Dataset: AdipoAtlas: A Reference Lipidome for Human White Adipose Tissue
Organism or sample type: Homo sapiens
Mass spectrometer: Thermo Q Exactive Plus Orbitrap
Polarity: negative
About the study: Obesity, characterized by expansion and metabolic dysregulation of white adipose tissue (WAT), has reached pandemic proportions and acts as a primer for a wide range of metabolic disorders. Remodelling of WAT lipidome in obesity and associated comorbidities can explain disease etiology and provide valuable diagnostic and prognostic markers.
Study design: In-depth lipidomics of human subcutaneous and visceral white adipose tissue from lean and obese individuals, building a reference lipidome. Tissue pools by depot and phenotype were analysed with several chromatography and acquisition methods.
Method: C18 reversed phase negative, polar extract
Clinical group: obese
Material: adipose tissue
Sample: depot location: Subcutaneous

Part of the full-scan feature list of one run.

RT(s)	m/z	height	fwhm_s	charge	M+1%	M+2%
1372	158.978	1.2e6	5	-	-	-
1372	428.961	4.2e4	126	-	-	-
1372	134.865	1.2e6	13	-	-	-
1372	158.975	8.1e5	5	-	-	-
1372	115.921	5.4e5	130	-	-	-
1372	146.966	1.0e5	107	-	-	-
1372	137.035	8.4e4	473	-	-	-
1372	181.976	4.3e4	11	-	-	-
1373	511.885	5.0e4	66	-	-	-
1373	364.877	7.6e4	105	-	-	-
1373	522.914	4.9e4	120	-	-	-
1373	579.872	4.0e4	68	-	-	-
1374	580.865	1.1e5	109	-	-	-
1375	510.881	4.2e5	141	-	-	-
1375	536.884	1.6e5	147	-	-	-
1375	156.981	4.6e4	76	-	-	-
1375	366.875	5.1e4	135	-	-	-
1375	390.881	4.1e4	41	-	-	-
1376	604.872	1.3e5	117	-	-	-
1376	116.921	7.2e4	116	-	-	-
1376	216.937	5.9e4	10	-	-	-
1376	298.887	7.9e4	148	-	-	-
1377	521.913	1.3e5	147	-	-	-
1377	205.014	5.2e4	48	-	-	-
1378	469.913	9.3e4	115	-	-	-
1378	1026.819	6.4e4	12	1	74	-
1378	734.829	4.1e4	23	-	-	-
1380	740.846	5.8e4	84	-	-	-
1380	181.976	4.1e4	12	-	-	-
1381	158.978	1.2e6	9	-	-	-
1381	216.937	5.5e4	13	-	-	-
1382	570.837	6.0e4	67	-	-	-
1383	662.842	4.2e4	115	-	-	-
1385	134.865	1.1e6	6	-	-	-
1385	928.835	5.0e4	71	-	-	-
1386	458.868	5.2e4	109	-	-	-
1387	724.872	2.5e5	98	-	-	-
1387	646.856	2.0e5	105	-	-	-
1387	656.885	4.6e5	103	-	-	-
1387	165.979	2.4e5	356	-	-	-
1387	605.888	6.7e4	71	-	-	-
1387	434.862	5.7e4	88	-	-	-
1388	568.840	7.3e4	101	-	-	-
1388	782.831	8.8e4	86	-	-	-
1388	134.047	6.1e4	326	-	-	-
1390	112.988	6.2e4	4	-	-	-
1391	134.865	1.1e6	6	-	-	-
1391	566.903	1.3e5	149	-	-	-
1391	158.978	1.1e6	9	-	-	-
1391	444.891	1.5e5	140	-	-	-
1391	792.860	1.5e5	80	1	17	-
1391	860.847	7.5e4	82	-	-	-
1391	716.840	4.6e4	70	-	-	-
1391	725.876	4.3e4	34	-	-	-
1392	714.844	1.4e5	84	-	-	-
1392	205.014	6.2e4	17	-	-	-
1392	488.887	4.1e4	33	-	-	-
1392	662.830	4.2e4	80	-	-	-
1393	181.976	4.3e4	9	-	-	-
1393	638.824	4.0e4	69	-	-	-
1394	128.035	7.0e4	501	-	-	-
1395	526.855	6.0e4	107	-	-	-
1396	158.978	1.1e6	11	-	-	-
1397	512.878	1.4e5	118	-	-	-
1398	134.865	1.1e6	10	-	-	-
1399	648.853	6.4e4	78	-	-	-
1399	704.815	4.3e4	76	-	-	-
1400	556.874	4.5e4	94	-	-	-
1400	401.925	1.0e5	135	-	-	-
1400	537.900	8.2e4	95	-	-	-
1400	307.922	4.6e4	122	-	-	-
1401	432.865	7.6e4	131	-	-	-
1402	500.853	9.5e4	100	-	-	-
1402	442.894	4.5e5	149	-	-	-
1402	1309.917	3.9e4	22	-	-	-
1403	850.818	5.4e4	69	-	-	-
1403	186.982	6.7e4	170	-	-	-
1405	134.865	1.0e6	42	-	-	-
1406	216.937	6.1e4	25	-	-	-
1407	158.978	1.1e6	4	-	-	-
1409	158.975	6.6e5	3	-	-	-
1409	172.929	3.8e4	55	-	-	-
1410	672.859	8.3e4	98	-	-	-
1413	181.976	3.7e4	9	-	-	-
1414	1323.932	5.9e4	22	-	-	-
1416	205.014	6.5e4	10	-	-	-
1416	239.060	3.8e4	21	-	-	-
1417	139.007	3.2e5	534	-	-	-
1417	1324.936	5.2e4	19	1	48	-
1418	216.937	4.5e4	8	-	-	-
1419	181.976	4.5e4	5	-	-	-
1419	158.978	1.2e6	10	-	-	-
1422	117.056	4.3e4	91	-	-	-
1423	158.978	1.2e6	13	-	-	-
1425	160.976	1.9e5	128	-	-	-
1426	181.976	4.5e4	10	-	-	-
1430	112.983	5.4e4	6	-	-	-
1430	112.999	3.8e4	19	-	-	-
1432	187.942	9.5e4	455	-	-	-
1432	570.837	4.2e4	21	-	-	-
1432	1337.948	4.2e4	22	1	94	-
1433	657.888	5.8e4	20	1	44	-
1433	928.835	4.7e4	15	-	-	-
1433	850.818	5.5e4	17	-	-	-
1433	496.949	4.1e4	23	-	-	-
1433	590.902	3.9e4	23	-	-	-
1434	740.846	5.1e4	21	-	-	-
1436	181.976	5.3e4	3	-	-	-
1436	716.840	3.9e4	21	-	-	-
1437	605.888	5.0e4	18	-	-	-
1438	134.865	9.4e5	3	-	-	-
1438	263.877	7.1e4	19	-	-	-
1440	588.898	9.0e5	141	-	-	-
1440	216.937	5.3e4	20	-	-	-
1443	160.976	1.9e5	2	-	-	-
1445	181.976	4.4e4	9	-	-	-
1445	762.600	4.1e4	29	-	-	-
1445	1351.963	4.0e4	13	-	-	-
1447	121.029	1.0e5	579	-	-	-
1447	205.014	7.7e4	9	-	-	-
1448	104.021	5.9e4	24	-	-	-
1449	160.976	2.2e5	7	-	-	-
1449	210.059	1.1e5	899	-	-	-
1449	204.017	7.3e4	16	-	-	-
1450	138.987	6.2e4	18	-	-	-
1451	133.012	5.6e4	19	-	-	-
1451	160.976	2.1e5	3	-	-	-
1451	157.012	1.8e5	498	-	-	-
1452	204.124	1.3e5	18	1	11	-
1452	181.976	4.3e4	4	-	-	-
1454	160.976	2.0e5	6	-	-	-
1454	205.014	1.0e5	7	-	-	-
1455	293.176	8.1e4	107	1	21	-
1455	181.976	3.9e4	2	-	-	-
1458	761.597	8.2e4	29	-	-	-
1460	160.976	1.8e5	5	-	-	-
1462	112.983	6.0e4	23	-	-	-
1463	708.826	5.0e4	19	-	-	-
1465	134.865	9.6e5	16	-	-	-
1465	160.976	2.1e5	8	-	-	-
1465	458.868	5.6e4	24	-	-	-
1466	656.885	5.3e5	22	1	12	-
1466	724.872	2.8e5	21	-	-	-
1466	792.860	1.7e5	20	1	14	-
1466	566.903	1.5e5	23	-	-	-
1466	860.847	9.0e4	20	-	-	-
1466	740.846	6.4e4	20	-	-	-
1466	594.843	5.7e4	20	-	-	-
1466	420.900	4.2e4	23	-	-	-
1466	511.885	3.9e4	22	-	-	-
1466	650.868	2.0e5	22	1	13	-
1466	604.872	1.4e5	23	-	-	-
1466	634.891	1.1e5	21	-	-	-
1466	589.901	1.0e5	23	-	-	-
1466	782.831	8.7e4	19	-	-	-
1466	702.878	7.4e4	17	-	-	-
1466	640.839	7.2e4	21	-	-	-
1466	526.855	5.6e4	21	-	-	-
1466	928.835	5.2e4	21	-	-	-
1466	598.855	4.6e4	21	-	-	-
1466	556.874	4.2e4	20	-	-	-
1466	808.834	4.2e4	18	-	-	-
1466	564.936	3.8e4	21	-	-	-
1467	112.988	6.9e4	7	-	-	-
1467	579.872	4.0e4	22	-	-	-
1469	636.828	6.1e4	18	-	-	-
1469	112.999	4.4e4	25	-	-	-
1469	716.840	4.4e4	20	-	-	-
1469	181.976	4.1e4	10	-	-	-
1469	578.869	3.3e5	23	-	-	-
1469	580.866	1.0e5	21	1	11	-
1469	504.864	9.5e4	23	-	-	-
1470	510.881	4.4e5	23	-	-	-
1470	537.900	7.8e4	22	-	-	-
1470	496.949	4.6e4	22	-	-	-
1470	605.888	5.9e4	21	-	-	-
1471	568.840	7.2e4	19	-	-	-
1471	500.853	7.6e4	24	-	-	-
1471	502.850	5.1e4	23	-	-	-
1471	662.830	4.6e4	17	-	-	-
1471	488.887	3.9e4	22	-	-	-
1472	265.875	5.4e4	15	-	-	-
1472	160.976	2.0e5	3	-	-	-
1473	115.921	3.6e5	11	-	-	-
1473	512.878	1.4e5	25	1	13	-
1473	570.837	5.1e4	21	-	-	-
1473	725.876	4.2e4	19	-	-	-
1473	646.856	2.2e5	21	1	14	31
1473	469.913	8.9e4	25	-	-	-
1473	263.877	8.8e4	19	-	-	-
1473	850.818	5.9e4	17	-	-	-
1473	434.862	4.4e4	25	-	-	-
1474	588.898	9.9e5	24	-	-	-
1474	714.844	1.5e5	20	1	14	-
1474	718.855	1.2e5	21	-	-	-
1474	672.859	1.0e5	21	-	-	-
1474	572.851	8.0e4	22	-	-	-
1474	786.843	7.1e4	20	-	-	-
1474	590.902	4.9e4	22	-	-	-
1474	854.830	4.9e4	20	-	-	-
